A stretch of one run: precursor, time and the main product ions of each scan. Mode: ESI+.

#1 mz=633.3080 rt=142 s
86.0975: 297
102.0531: 156
147.0755: 167
159.0762: 217
187.0714: 716
201.1234: 222
217.0825: 238
229.1179: 363
235.0921: 187
244.1300: 261
244.1629: 248
245.0936: 147
272.1594: 232
286.1786: 155
300.1545: 999
301.1572: 196
316.1130: 154
316.1476: 155
328.1618: 220
341.1804: 501
344.1784: 175
392.1611: 147

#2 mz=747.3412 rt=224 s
129.1037: 72
130.0867: 34
147.1132: 110
217.1341: 44
226.1566: 89
229.1557: 105
232.0652: 57
244.1301: 36
244.1669: 999
245.1295: 42
245.1694: 132
260.0601: 35
263.1403: 27
329.1175: 50
357.1130: 303
358.1152: 55
360.1929: 29
391.2345: 29
428.2131: 28
488.2885: 35
530.2966: 47
747.3407: 866

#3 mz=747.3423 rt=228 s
129.1021: 119
130.0865: 37
147.1138: 150
183.1512: 61
211.1455: 47
217.1348: 56
226.1553: 144
229.1550: 81
232.0651: 82
244.1289: 32
244.1669: 999
245.1292: 36
245.1699: 138
260.0610: 44
263.1395: 32
329.1182: 54
357.1130: 366
358.1154: 52
360.1928: 31
427.2553: 36
488.2896: 74
747.3420: 849

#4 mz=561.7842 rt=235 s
120.0811: 95
136.0762: 999
137.0788: 88
183.1494: 61
217.1337: 424
218.1370: 125
229.1547: 59
230.1140: 175
235.1432: 431
236.1457: 55
245.1283: 164
263.1386: 184
264.1411: 87
360.1923: 113
361.1946: 95
365.2191: 52
430.7163: 61
431.2209: 61
462.2317: 53
502.2658: 82
519.2534: 69
527.2961: 147

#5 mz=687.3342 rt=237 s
167.0818: 104
183.1502: 127
185.0907: 85
197.1311: 104
203.1213: 67
211.1440: 81
212.1034: 215
217.0836: 164
217.1335: 92
229.1547: 999
230.1579: 125
231.1162: 62
244.1294: 96
245.1270: 68
251.1495: 76
263.1386: 185
282.0853: 64
360.1910: 423
361.1953: 98
440.2478: 131
534.2203: 105
685.3660: 279

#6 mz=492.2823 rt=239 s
140.0708: 274
157.0970: 58
169.1339: 442
184.1087: 151
185.0924: 133
197.1289: 551
198.1311: 86
202.1190: 108
212.1033: 176
230.1141: 104
263.1393: 999
264.1411: 174
292.1288: 81
296.1967: 331
309.1552: 56
310.1400: 79
360.1910: 364
361.1937: 86
381.2126: 75
395.2646: 82
408.2242: 76
409.2112: 65

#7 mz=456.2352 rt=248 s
91.0550: 47
110.0702: 41
116.0701: 71
119.0488: 62
120.0807: 67
136.0758: 999
137.0786: 121
155.0833: 84
183.1481: 44
195.0755: 48
217.1328: 64
229.1541: 109
235.1447: 207
236.1491: 42
263.1408: 39
292.1261: 186
377.1992: 46
383.2296: 40
393.1898: 72
405.2109: 120
439.1953: 162
440.1969: 39

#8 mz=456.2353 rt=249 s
110.0709: 72
116.0700: 70
119.0492: 43
120.0567: 41
120.0792: 64
129.1012: 49
136.0757: 999
137.0781: 106
139.0862: 44
155.0817: 39
184.0765: 71
195.0744: 60
211.1399: 41
229.0965: 84
229.1549: 80
235.1438: 271
292.1266: 99
293.1319: 45
383.2255: 38
405.2072: 78
406.2128: 39
439.1946: 142

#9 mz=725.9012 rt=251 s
120.0804: 54
169.1327: 98
197.1280: 133
212.1023: 60
217.1335: 52
230.1126: 78
245.1138: 999
246.1174: 113
296.1961: 181
342.1815: 93
355.1613: 64
395.2643: 56
427.2686: 50
455.2652: 95
507.2931: 73
525.2997: 70
555.3291: 56
583.3240: 197
584.3260: 75
606.3616: 101
624.3703: 119
625.3763: 51

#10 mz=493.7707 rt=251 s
110.0703: 126
116.0708: 948
127.0856: 179
136.0755: 999
137.0779: 137
155.0819: 718
169.1309: 166
183.1495: 593
185.0924: 132
195.1119: 154
217.1327: 574
229.1538: 160
235.1432: 372
245.1281: 422
246.1321: 153
252.1335: 134
263.1372: 377
302.1491: 127
337.2231: 524
365.2185: 273
399.2024: 358
400.2042: 149

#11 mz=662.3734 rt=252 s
101.0715: 65
120.0798: 83
148.0605: 71
169.1329: 60
197.1280: 74
199.1073: 79
209.0921: 69
217.1332: 93
245.1134: 999
246.1156: 121
296.1956: 84
298.1770: 200
299.1788: 75
342.1807: 127
369.2484: 67
397.2443: 175
427.2688: 73
455.2646: 104
496.3120: 148
555.3286: 60
583.3234: 137
584.3269: 84

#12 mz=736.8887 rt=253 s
155.0811: 302
169.1328: 201
183.1492: 711
186.1234: 207
197.1279: 176
215.1358: 190
217.1378: 185
229.1550: 999
230.1131: 312
230.1567: 248
237.1298: 182
244.1300: 296
245.1146: 323
269.1649: 169
296.1999: 189
312.1818: 173
326.2059: 321
337.2249: 221
361.1892: 166
394.2086: 166
408.1971: 160
439.2920: 257

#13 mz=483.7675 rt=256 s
120.0805: 153
140.0716: 225
169.1329: 805
170.1365: 127
188.1438: 330
195.1127: 118
197.1282: 721
215.1389: 215
263.1393: 999
264.1393: 197
273.1584: 148
292.1300: 153
294.1819: 122
296.1960: 676
310.1381: 252
360.1910: 266
361.1940: 137
374.2054: 117
381.2135: 158
395.2640: 405
409.2061: 244
481.2613: 250

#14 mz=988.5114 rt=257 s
183.1475: 12
217.1334: 15
229.1558: 14
230.1114: 17
245.1322: 15
263.1389: 20
326.2060: 14
337.2220: 22
360.1920: 67
361.1932: 26
365.2165: 23
480.2798: 39
481.2855: 22
482.2964: 52
483.3016: 21
627.3416: 14
724.4048: 14
726.4083: 20
944.4932: 19
960.4488: 16
986.5328: 25
988.5118: 999

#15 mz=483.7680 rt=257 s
140.0717: 198
169.1334: 926
171.1492: 139
185.0920: 198
197.1286: 863
198.1313: 160
215.1401: 140
245.1640: 138
263.1385: 999
264.1398: 174
292.1295: 174
296.1964: 745
297.2012: 133
310.1378: 310
360.1913: 506
361.1922: 133
381.2124: 233
393.2482: 195
395.2646: 375
396.2630: 143
409.2067: 319
481.2612: 281

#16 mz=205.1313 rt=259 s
76.0112: 50
84.0782: 48
89.0393: 222
93.0502: 55
101.0619: 45
105.0696: 48
106.0335: 42
110.0708: 81
111.0700: 43
116.0491: 363
117.0498: 54
130.0618: 43
131.0816: 42
134.0569: 42
144.0443: 999
144.1457: 42
145.0109: 46
145.0434: 185
147.0648: 44
158.9660: 45
159.0312: 49
177.0758: 43

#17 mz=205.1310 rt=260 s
87.0413: 87
89.0407: 103
90.9452: 121
93.0482: 144
101.0559: 94
103.0519: 114
110.0520: 141
116.0472: 276
128.0654: 153
129.0684: 99
135.1130: 92
142.0627: 92
144.0441: 999
144.0860: 112
145.0490: 124
149.0642: 90
149.1063: 108
150.1104: 101
157.0694: 130
162.0965: 96
184.9324: 90
188.1278: 119

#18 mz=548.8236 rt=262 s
120.0814: 445
140.0706: 388
169.1328: 717
185.0930: 286
195.1127: 230
197.1279: 906
202.1174: 207
212.1042: 283
217.1330: 659
230.1120: 200
245.1283: 349
296.1960: 751
297.1992: 285
342.1812: 213
376.2221: 539
395.2646: 233
409.2098: 215
473.2755: 999
474.2807: 335
507.2903: 208
508.2784: 193
525.3008: 231

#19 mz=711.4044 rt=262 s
120.0804: 92
197.1282: 99
199.1078: 419
217.1323: 101
227.1024: 606
229.1172: 207
245.1265: 101
247.1301: 165
296.1986: 119
298.1757: 335
342.1786: 224
344.1809: 999
345.1862: 133
397.2423: 243
398.2408: 87
427.2650: 84
455.2620: 176
472.2901: 97
496.3131: 291
497.3179: 86
583.3249: 271
584.3252: 148

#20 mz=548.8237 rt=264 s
120.0816: 555
140.0698: 383
169.1331: 621
195.1111: 305
197.1290: 642
212.0999: 508
213.0895: 307
217.1333: 999
229.1530: 450
245.1289: 722
263.1367: 277
279.1711: 309
296.1943: 582
297.2043: 290
342.1778: 287
360.1928: 314
361.1959: 287
376.2208: 553
395.2654: 329
473.2738: 677
507.2901: 294
525.2966: 312

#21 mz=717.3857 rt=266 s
120.0816: 115
169.1333: 369
197.1284: 175
217.1311: 122
245.1133: 999
246.1158: 112
292.1275: 135
296.1954: 98
310.1384: 258
342.1807: 251
381.2133: 361
409.2066: 653
410.2092: 197
427.2676: 130
455.2639: 214
480.2805: 160
508.2754: 270
509.2747: 147
583.3225: 367
584.3241: 144
607.3438: 99
682.3865: 92

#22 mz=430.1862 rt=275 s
84.0811: 185
110.0704: 156
120.0821: 160
226.1190: 128
233.1909: 136
242.1010: 131
244.1749: 136
272.1327: 288
273.1268: 171
276.1245: 151
310.1488: 270
332.6597: 198
345.6692: 361
346.1736: 156
372.6835: 175
381.1830: 133
385.1895: 143
394.1935: 999
394.6964: 520
395.1921: 256
396.1861: 130
430.1910: 476

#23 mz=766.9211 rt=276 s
169.1333: 662
197.1276: 239
199.1082: 467
227.1017: 510
229.1504: 270
245.1259: 220
292.1290: 247
296.1962: 252
310.1375: 606
326.1696: 224
342.1789: 394
344.1806: 961
345.1828: 244
381.2101: 738
409.2083: 999
410.2075: 322
455.2638: 437
480.2811: 414
508.2747: 731
509.2775: 319
583.3235: 737
584.3281: 356

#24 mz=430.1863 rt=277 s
86.0992: 175
110.0721: 168
130.0652: 123
194.1169: 116
197.1266: 124
227.1183: 177
233.1335: 142
243.1228: 129
259.1288: 181
272.1360: 280
287.1298: 117
301.1379: 139
310.1515: 276
331.1536: 131
345.6683: 178
346.1654: 146
381.1828: 134
385.1877: 246
394.1905: 999
394.6949: 447
395.6932: 185
430.1888: 290

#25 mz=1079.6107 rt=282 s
129.1000: 57
155.0816: 46
197.1252: 54
211.1431: 43
230.1098: 46
263.1374: 60
296.1948: 59
360.1859: 50
376.2224: 69
381.2115: 46
409.2030: 91
410.2146: 43
455.2659: 43
473.2747: 999
474.2787: 378
475.2797: 62
480.2820: 46
508.2748: 247
509.2715: 43
572.3422: 76
573.3467: 43
608.3486: 42

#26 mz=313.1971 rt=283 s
109.1011: 138
110.0729: 215
112.0862: 131
119.9776: 141
130.0653: 159
136.0876: 131
167.0605: 719
168.0639: 196
172.1091: 126
173.0989: 136
178.0600: 253
185.0695: 593
186.0739: 180
195.0577: 155
206.0558: 152
255.1498: 191
268.1030: 167
271.1468: 384
273.1363: 421
274.1356: 138
296.0964: 144
313.1987: 999

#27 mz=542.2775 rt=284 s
91.0556: 310
116.0699: 942
119.0497: 313
120.0556: 494
120.0806: 408
129.1006: 440
136.0764: 999
155.0835: 573
169.1361: 383
183.1480: 709
211.1448: 292
213.0892: 942
213.1255: 304
214.0875: 349
217.1337: 480
229.1550: 802
233.1384: 338
245.1268: 444
252.1377: 410
337.2221: 453
365.2174: 324
476.2152: 315

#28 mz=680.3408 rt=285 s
120.0801: 96
183.1492: 348
209.1290: 77
211.1448: 419
212.1451: 74
226.1246: 100
229.1522: 160
232.0704: 102
244.1274: 120
251.1489: 86
260.0610: 101
263.1382: 119
266.1188: 94
309.1649: 148
323.1602: 104
326.2074: 121
327.1464: 999
328.1462: 192
337.1279: 81
338.1361: 75
355.1387: 400
528.1938: 100

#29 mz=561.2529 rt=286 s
129.1045: 288
130.0610: 219
130.0842: 248
211.1433: 388
227.1064: 312
229.1539: 314
244.1285: 219
263.1407: 265
345.1550: 299
391.6839: 254
394.2008: 506
394.6957: 522
441.2135: 999
441.7166: 317
475.7287: 500
479.7135: 310
498.7286: 225
512.7453: 230
525.2584: 598
525.7553: 839
539.2509: 288
561.2500: 696

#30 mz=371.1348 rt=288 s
86.0998: 132
95.0135: 813
110.0754: 267
110.1083: 121
111.0782: 198
136.0782: 160
145.0530: 150
146.0366: 417
163.0614: 165
164.0612: 124
186.1007: 236
203.1261: 155
210.1045: 140
212.0394: 143
229.0751: 213
231.1237: 588
232.1283: 214
253.1770: 152
257.0664: 376
282.0907: 140
325.1318: 187
371.1332: 999

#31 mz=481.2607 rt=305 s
110.0714: 112
126.0555: 103
129.1000: 122
133.1057: 101
156.1776: 82
172.0995: 120
186.1140: 114
194.0297: 80
200.9517: 87
206.0426: 92
230.8906: 103
236.1680: 88
254.0934: 105
277.1778: 84
325.6778: 89
331.2194: 104
371.2154: 81
391.1672: 103
402.6774: 85
426.2290: 84
478.2923: 81
481.2611: 999

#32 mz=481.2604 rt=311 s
116.0683: 74
125.0310: 74
135.1038: 72
140.0652: 66
148.1103: 69
151.0740: 69
170.1909: 93
171.1923: 68
172.1062: 107
195.0362: 75
195.1833: 76
228.9586: 66
245.7879: 78
253.0837: 68
257.1012: 69
280.3407: 77
336.0886: 74
342.6838: 69
350.1944: 70
391.0334: 75
443.3383: 75
481.2630: 999

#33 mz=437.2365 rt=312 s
84.0465: 89
90.0565: 82
101.0739: 91
113.0712: 83
115.0540: 92
120.0778: 119
136.0727: 84
168.0856: 93
171.0779: 145
173.0194: 98
191.1069: 130
197.1294: 83
211.1531: 119
263.1366: 104
280.1472: 137
293.0984: 88
312.1127: 133
326.2065: 83
380.2172: 162
385.6669: 145
406.3054: 93
437.2361: 999

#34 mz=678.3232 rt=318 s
116.0702: 155
118.0735: 61
183.1500: 682
184.1530: 133
211.1431: 688
212.1468: 71
229.1521: 134
240.0404: 150
257.0700: 41
258.0518: 298
259.0556: 50
269.0683: 39
307.1133: 45
325.1298: 999
326.1322: 213
326.2062: 463
327.2130: 61
353.1252: 647
354.1270: 212
417.1308: 40
450.1750: 197
563.2560: 67

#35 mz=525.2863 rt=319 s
86.0962: 86
102.0515: 91
108.0427: 94
138.1265: 97
157.1367: 97
172.0974: 127
197.1294: 103
223.1488: 83
230.1754: 86
237.1242: 84
253.0901: 88
267.1458: 89
277.1796: 88
313.2022: 102
331.0062: 96
331.0496: 88
345.1906: 117
345.3679: 83
376.6904: 83
378.1105: 83
492.0978: 83
525.2857: 999

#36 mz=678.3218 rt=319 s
116.0688: 254
183.1489: 921
184.1539: 129
207.1301: 69
211.1448: 932
212.1459: 210
229.1560: 203
240.0406: 93
241.0468: 105
258.0493: 381
259.0473: 132
269.0651: 106
325.1289: 999
326.1282: 279
326.2076: 199
327.1352: 143
327.2198: 70
353.1248: 879
354.1224: 210
355.1263: 76
450.1772: 126
675.3766: 63

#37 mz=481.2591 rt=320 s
104.0531: 106
110.0707: 105
111.0552: 108
146.1092: 103
147.0743: 103
161.0975: 157
174.1018: 108
188.0728: 400
189.0755: 220
195.0833: 116
231.0808: 103
243.0654: 108
253.1101: 169
259.0444: 128
259.9602: 106
266.1232: 108
281.1343: 144
323.1582: 105
335.0761: 106
388.1494: 117
422.2166: 141
481.2590: 999

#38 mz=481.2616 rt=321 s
129.0999: 135
146.0580: 173
161.0962: 390
162.0990: 196
172.0951: 118
172.9471: 94
188.0694: 397
219.0933: 94
266.1431: 142
270.0822: 95
313.2021: 102
319.9254: 97
330.9410: 98
370.2635: 104
371.0901: 94
380.2132: 99
396.0374: 131
397.0310: 114
433.8799: 94
455.1391: 104
464.2253: 99
481.2614: 999

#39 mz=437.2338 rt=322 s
95.0860: 109
112.0777: 85
130.0889: 85
136.1130: 95
183.1903: 85
184.7838: 81
197.0251: 103
204.8592: 86
211.1431: 144
229.1541: 84
237.0935: 87
239.0195: 82
246.1171: 99
266.7960: 90
278.9445: 82
279.0043: 96
294.6812: 98
297.0446: 89
327.1112: 85
346.0959: 87
435.2805: 107
437.2369: 999

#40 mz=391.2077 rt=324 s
86.0648: 106
106.0642: 100
124.0129: 108
125.9931: 106
143.0024: 102
149.0280: 294
159.1189: 114
186.1156: 109
237.1333: 105
266.9974: 121
267.0949: 105
269.1129: 141
270.1345: 102
277.1184: 105
294.1696: 105
297.9937: 115
324.0094: 103
333.2172: 111
345.2313: 143
373.9562: 135
389.2442: 105
391.2071: 999

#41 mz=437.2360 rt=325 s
57.0506: 91
128.1127: 91
130.0495: 97
137.0958: 109
150.0642: 92
167.1642: 101
191.1086: 94
205.1324: 168
224.0732: 102
233.1896: 145
240.0841: 92
241.0584: 91
247.1017: 99
253.0958: 94
263.1720: 94
267.1599: 142
277.8071: 112
284.1663: 91
329.1823: 160
341.2466: 97
365.1863: 99
437.2361: 999

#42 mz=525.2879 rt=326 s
77.0406: 132
101.0699: 102
102.0595: 132
116.0733: 106
131.0861: 91
141.0693: 117
159.0713: 100
172.0963: 115
183.1015: 102
211.1461: 91
216.1770: 113
253.1265: 92
254.2076: 112
270.1116: 100
285.1348: 107
301.0830: 100
303.1076: 123
323.1744: 91
371.7224: 94
422.2170: 94
465.9916: 92
525.2872: 999

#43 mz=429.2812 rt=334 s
84.0866: 40
91.0572: 42
105.0349: 61
107.0512: 41
112.0778: 42
133.0654: 135
141.0008: 45
158.9936: 40
177.8410: 50
192.0001: 42
202.0608: 42
202.9292: 40
233.1586: 40
277.1380: 59
300.1147: 42
305.0349: 41
343.3282: 50
366.9854: 41
387.2386: 117
388.2374: 65
427.3401: 60
429.2814: 999

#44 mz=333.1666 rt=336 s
84.0792: 102
91.0533: 149
121.1015: 94
129.1052: 105
143.0594: 117
149.1305: 96
153.0619: 110
166.0199: 97
173.0439: 110
180.1147: 99
183.0396: 110
197.9479: 105
214.0239: 99
240.1333: 96
242.0222: 97
247.1238: 102
266.1211: 103
277.1038: 106
287.1218: 96
289.1386: 96
331.2106: 164
333.1662: 999

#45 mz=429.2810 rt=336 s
100.0751: 54
108.0881: 53
129.1090: 62
133.0633: 149
134.0775: 60
151.1497: 53
153.0595: 56
172.0979: 79
188.0460: 52
195.0112: 54
199.0345: 53
210.2314: 53
214.9730: 60
215.1465: 53
231.0507: 52
245.1276: 54
256.1184: 109
316.1500: 54
353.2089: 61
387.2318: 119
427.2249: 54
429.2810: 999

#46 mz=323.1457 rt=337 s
108.0200: 125
110.0708: 162
112.0504: 102
136.0620: 107
138.0611: 104
150.9665: 107
162.0282: 104
172.0934: 104
177.0625: 110
186.0027: 165
197.1517: 104
215.0325: 150
215.0968: 138
222.1462: 111
245.9976: 117
251.1256: 282
252.1675: 108
260.0107: 154
278.0170: 295
279.0309: 117
308.0336: 360
323.1462: 999

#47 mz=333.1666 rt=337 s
84.9601: 213
95.0957: 128
107.0635: 121
113.0437: 152
120.0828: 154
130.0870: 119
140.0794: 115
149.0723: 117
156.0743: 143
157.9151: 145
184.1359: 119
205.1125: 124
221.9744: 119
230.2025: 115
259.0862: 145
269.1031: 149
271.8918: 119
277.1161: 136
287.1322: 128
303.8452: 115
331.2098: 156
333.1628: 999

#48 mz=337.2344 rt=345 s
84.0428: 137
97.0656: 114
107.0203: 152
110.0707: 173
124.1116: 234
136.0517: 185
136.0731: 121
138.0517: 132
139.0367: 127
151.0129: 118
151.9965: 121
168.0797: 173
169.0852: 166
189.1625: 116
195.0920: 155
222.1019: 999
234.0895: 139
236.1090: 118
246.0341: 118
249.1996: 125
269.0606: 116
337.2336: 223

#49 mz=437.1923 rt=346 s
91.0571: 606
95.0872: 849
96.0440: 629
99.9896: 771
105.0715: 543
165.9789: 582
173.1302: 527
181.0505: 574
185.0838: 558
198.9869: 550
216.1404: 590
222.1521: 527
243.1585: 574
247.9554: 590
249.1086: 535
255.1339: 550
317.1759: 527
335.1833: 999
353.2051: 880
388.9568: 550
419.1672: 590
437.1904: 952

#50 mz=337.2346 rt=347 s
132.9985: 115
158.9721: 115
162.0561: 123
165.1528: 117
175.0238: 118
189.0491: 165
191.0675: 110
194.0797: 113
195.0391: 150
210.1594: 127
219.0556: 188
222.1022: 213
289.1299: 118
296.1676: 113
297.1320: 122
303.9146: 108
317.1745: 137
318.1977: 180
319.2252: 240
320.2247: 133
335.1920: 150
337.2337: 999

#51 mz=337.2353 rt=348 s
95.0705: 148
99.0834: 168
105.0340: 161
114.9901: 141
121.0989: 170
139.0063: 150
158.1550: 172
163.1098: 148
164.0791: 139
165.0686: 165
178.0054: 148
193.0923: 144
222.1037: 163
226.1221: 155
235.1283: 226
269.1912: 144
279.1307: 155
280.1645: 144
319.2244: 316
335.1832: 189
335.2170: 165
337.2334: 999

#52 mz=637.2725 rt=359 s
81.0736: 23
98.9836: 37
121.1008: 56
135.1169: 26
137.1364: 22
155.0102: 137
173.0193: 26
177.1655: 36
211.0378: 41
219.2112: 36
229.0453: 57
237.2212: 37
247.0556: 25
275.1035: 29
291.0025: 30
309.0163: 38
311.2566: 999
312.2600: 279
313.2662: 37
437.1924: 101
438.1931: 41
447.2462: 37

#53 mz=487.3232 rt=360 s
86.1072: 110
128.0768: 105
130.0879: 116
130.1070: 115
136.0713: 130
172.0957: 168
186.0153: 118
188.0405: 107
218.9462: 104
236.1456: 101
270.1568: 107
272.9285: 107
290.9396: 113
295.9591: 101
303.1560: 108
304.1467: 104
305.0834: 101
307.0343: 108
366.9281: 116
404.0406: 121
436.1644: 102
487.3235: 999

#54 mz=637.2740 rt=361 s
98.9853: 44
109.1024: 26
121.0997: 31
135.1176: 38
137.1340: 22
149.1317: 23
155.0102: 290
167.1434: 21
173.0225: 39
211.0376: 39
219.2120: 22
229.0455: 56
234.9756: 63
237.2203: 27
247.0551: 36
291.0059: 49
309.0110: 37
311.2569: 999
312.2609: 308
313.2623: 40
438.1968: 21
447.2502: 38

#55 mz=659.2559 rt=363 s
176.9941: 430
195.0069: 274
230.1212: 118
251.0332: 133
256.9604: 365
269.0392: 167
311.2570: 520
312.2620: 246
330.9940: 402
349.0039: 921
350.0060: 157
428.2509: 141
437.1973: 214
486.1411: 108
487.2402: 159
489.1611: 104
505.2555: 174
511.2058: 105
567.2163: 160
571.1754: 105
641.2507: 145
659.2548: 999

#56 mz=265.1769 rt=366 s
101.0594: 111
105.0696: 121
110.1001: 142
129.0369: 106
140.0491: 212
144.0527: 108
144.0885: 103
152.0163: 121
161.0001: 119
163.9876: 101
167.0606: 999
168.0637: 163
172.9473: 106
172.9839: 109
185.0007: 130
185.0694: 546
185.1003: 116
194.0854: 106
213.0637: 218
217.1003: 109
225.1250: 104
263.0782: 103

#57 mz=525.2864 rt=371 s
87.0444: 139
110.9757: 69
141.0669: 70
151.9279: 73
159.0963: 78
189.1735: 70
199.0262: 78
202.0579: 63
225.1159: 66
231.0387: 68
289.9979: 78
306.1955: 82
325.1483: 72
326.1670: 69
342.1578: 64
347.0841: 70
355.4254: 76
382.2237: 74
388.0636: 74
404.0527: 66
414.2250: 80
525.2856: 999

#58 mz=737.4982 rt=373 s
86.1025: 143
145.0588: 109
171.0702: 107
174.0994: 114
213.0684: 114
222.1523: 111
237.0896: 114
271.1287: 187
283.1737: 109
285.1408: 131
301.1314: 117
319.1794: 106
331.2233: 117
335.0328: 109
379.0709: 112
388.4123: 109
413.0729: 150
434.1743: 112
446.2773: 107
447.0461: 111
605.0644: 114
737.5027: 999

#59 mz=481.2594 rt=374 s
101.1059: 74
118.0757: 76
124.1081: 76
143.9954: 77
160.9269: 84
174.2017: 76
186.1127: 88
239.1457: 87
240.0862: 89
254.0953: 133
255.1078: 89
260.1176: 135
313.1848: 79
317.1761: 81
323.8879: 82
324.1742: 76
325.1289: 79
351.1661: 89
368.4492: 75
369.0561: 111
472.9649: 85
481.2619: 999

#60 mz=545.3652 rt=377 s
110.0707: 31
181.0472: 30
219.2407: 29
245.2213: 29
263.1035: 30
288.9261: 27
315.1828: 42
335.1500: 36
335.2186: 30
353.1605: 37
380.4192: 30
387.2851: 30
409.2722: 32
415.3023: 29
431.2346: 30
441.7957: 30
489.2187: 33
503.3218: 46
504.8843: 27
532.2178: 28
542.5674: 27
545.3647: 999

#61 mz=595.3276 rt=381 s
194.8547: 58
279.1982: 74
297.0955: 79
305.1376: 67
307.1343: 129
308.1385: 60
315.1901: 336
317.1417: 406
318.1432: 85
323.1570: 291
324.1586: 77
325.1505: 127
326.1628: 60
335.1527: 999
336.1558: 201
337.1570: 54
353.1628: 572
353.2515: 55
354.1649: 94
357.1627: 58
539.2720: 110
595.3265: 207

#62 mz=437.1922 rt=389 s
110.0709: 180
120.0866: 185
130.0878: 196
170.0630: 185
175.1423: 180
185.1002: 253
212.0878: 275
233.1405: 188
236.1641: 180
256.1765: 191
269.1685: 182
291.1875: 196
297.2462: 182
303.1494: 188
324.2351: 196
327.0994: 180
351.1029: 188
353.1918: 182
376.2780: 180
400.1626: 207
435.2881: 248
437.1945: 999

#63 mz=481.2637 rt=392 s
84.0848: 107
145.1043: 72
155.0141: 78
178.0771: 73
186.1185: 77
210.9700: 73
211.0364: 77
212.0831: 73
228.9076: 77
235.0870: 80
247.1518: 73
254.0968: 94
291.1908: 75
311.2608: 116
322.8264: 85
325.0015: 73
339.6916: 78
343.1073: 85
397.1977: 72
401.6631: 84
425.7987: 84
481.2628: 999

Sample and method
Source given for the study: environmental samples
Acquired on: maXis
Study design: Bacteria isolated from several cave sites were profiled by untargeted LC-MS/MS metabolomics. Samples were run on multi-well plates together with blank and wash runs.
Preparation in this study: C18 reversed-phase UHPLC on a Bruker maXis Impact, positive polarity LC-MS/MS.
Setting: cave
Material: bacterial isolate
Dataset: Cave Bacteria Metabolic Profiling
